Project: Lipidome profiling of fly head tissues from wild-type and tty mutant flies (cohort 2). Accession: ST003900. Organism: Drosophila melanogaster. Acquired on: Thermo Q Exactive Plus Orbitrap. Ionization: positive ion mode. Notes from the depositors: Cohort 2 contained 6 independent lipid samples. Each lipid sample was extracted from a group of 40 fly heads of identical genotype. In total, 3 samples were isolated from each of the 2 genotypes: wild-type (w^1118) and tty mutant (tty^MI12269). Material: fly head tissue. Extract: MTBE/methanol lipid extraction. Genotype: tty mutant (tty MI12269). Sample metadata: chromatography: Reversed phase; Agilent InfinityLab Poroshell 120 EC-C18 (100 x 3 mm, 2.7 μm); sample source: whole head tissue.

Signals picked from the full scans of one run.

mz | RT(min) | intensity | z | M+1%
647.463 | 14.56 | 1.3e5 | - | -
784.620 | 14.57 | 2.0e5 | - | -
907.259 | 14.58 | 6.3e5 | 1 | 82
600.556 | 14.58 | 5.2e5 | - | -
628.541 | 14.58 | 4.6e5 | - | -
589.518 | 14.58 | 3.6e5 | - | -
650.570 | 14.58 | 3.3e5 | - | -
341.305 | 14.58 | 2.6e5 | - | -
722.665 | 14.58 | 2.5e5 | - | -
605.541 | 14.58 | 1.6e5 | - | -
646.535 | 14.58 | 1.6e5 | - | -
520.508 | 14.58 | 1.5e5 | - | -
748.574 | 14.58 | 1.5e5 | - | -
781.458 | 14.58 | 1.3e5 | - | -
696.613 | 14.59 | 7.2e5 | 1 | 51
708.650 | 14.59 | 6.0e5 | - | -
614.536 | 14.59 | 4.8e5 | - | -
406.279 | 14.59 | 4.5e5 | - | -
434.311 | 14.59 | 2.9e5 | - | -
735.609 | 14.59 | 2.7e5 | - | -
605.512 | 14.59 | 2.3e5 | - | -
565.518 | 14.59 | 1.8e5 | - | -
788.644 | 14.59 | 1.4e5 | - | -
372.318 | 14.60 | 1.7e5 | - | -
785.625 | 14.61 | 5.8e5 | - | -
752.639 | 14.61 | 5.0e5 | - | -
621.544 | 14.61 | 4.1e5 | 1 | 44
666.602 | 14.62 | 9.4e5 | 1 | 42
761.625 | 14.62 | 7.9e5 | - | -
709.653 | 14.62 | 3.1e5 | - | -
660.503 | 14.62 | 3.0e5 | - | -
615.538 | 14.62 | 2.0e5 | - | -
982.782 | 14.62 | 1.8e5 | - | -
988.741 | 14.62 | 1.6e5 | - | -
702.488 | 14.62 | 1.5e5 | - | -
651.575 | 14.62 | 1.4e5 | - | -
591.534 | 14.63 | 4.5e5 | 1 | 44
725.528 | 14.63 | 2.4e5 | 1 | 44
739.411 | 14.64 | 5.6e5 | 1 | 37
734.606 | 14.64 | 4.9e5 | - | -
710.628 | 14.64 | 3.7e5 | 1 | 54
762.627 | 14.64 | 2.3e5 | - | -
664.551 | 14.64 | 2.0e5 | - | -
327.289 | 14.64 | 2.0e5 | - | -
722.593 | 14.64 | 1.7e5 | - | -
710.592 | 14.64 | 1.6e5 | - | -
654.555 | 14.64 | 1.4e5 | - | -
723.668 | 14.64 | 1.4e5 | - | -
384.207 | 14.65 | 4.7e5 | - | -
722.629 | 14.65 | 2.7e5 | - | -
760.621 | 14.67 | 1.4e6 | - | -
700.550 | 14.67 | 8.7e5 | 1 | 45
657.506 | 14.67 | 6.3e5 | 1 | 42
475.414 | 14.67 | 3.2e5 | 1 | 42
753.642 | 14.67 | 2.6e5 | - | -
576.535 | 14.68 | 4.1e5 | 1 | 46
797.625 | 14.68 | 3.8e5 | 1 | 55
782.603 | 14.68 | 3.4e5 | - | -
981.278 | 14.68 | 2.3e5 | 1 | 92
393.297 | 14.68 | 1.9e5 | - | -
722.532 | 14.68 | 1.5e5 | - | -
573.487 | 14.68 | 1.5e5 | - | -
596.561 | 14.68 | 1.3e5 | - | -
999.818 | 14.70 | 1.4e5 | - | -
641.554 | 14.70 | 6.2e5 | - | -
764.471 | 14.70 | 5.7e5 | - | -
792.670 | 14.70 | 5.1e5 | - | -
652.587 | 14.70 | 4.2e5 | 1 | 48
645.506 | 14.70 | 3.9e5 | - | -
811.641 | 14.70 | 3.5e5 | - | -
768.423 | 14.70 | 3.1e5 | 1 | 49
783.608 | 14.70 | 2.7e5 | - | -
779.658 | 14.70 | 1.6e5 | - | -
599.503 | 14.70 | 1.5e5 | - | -
657.542 | 14.71 | 1.5e5 | - | -
553.459 | 14.73 | 1.1e6 | 1 | 38
980.277 | 14.73 | 2.4e5 | - | -
683.521 | 14.73 | 1.9e5 | - | -
646.509 | 14.73 | 1.6e5 | - | -
628.551 | 14.74 | 9.0e5 | - | -
619.527 | 14.74 | 6.1e5 | - | -
754.655 | 14.74 | 5.5e5 | - | -
678.566 | 14.74 | 5.5e5 | 1 | 49
778.654 | 14.74 | 4.1e5 | - | -
984.798 | 14.74 | 3.7e5 | - | -
377.320 | 14.74 | 3.0e5 | - | -
633.506 | 14.74 | 2.1e5 | 1 | 44
618.581 | 14.74 | 2.1e5 | - | -
818.686 | 14.74 | 1.8e5 | - | -
785.668 | 14.74 | 1.5e5 | - | -
698.629 | 14.74 | 1.4e5 | - | -
441.297 | 14.74 | 1.4e5 | - | -
986.802 | 14.74 | 1.4e5 | 1 | 61
507.423 | 14.74 | 1.3e5 | - | -
740.639 | 14.74 | 1.3e5 | - | -
550.510 | 14.75 | 4.0e5 | - | -
671.521 | 14.77 | 4.9e5 | - | -
736.645 | 14.77 | 2.9e5 | 1 | 65
793.673 | 14.77 | 2.6e5 | - | -
620.530 | 14.77 | 2.6e5 | - | -
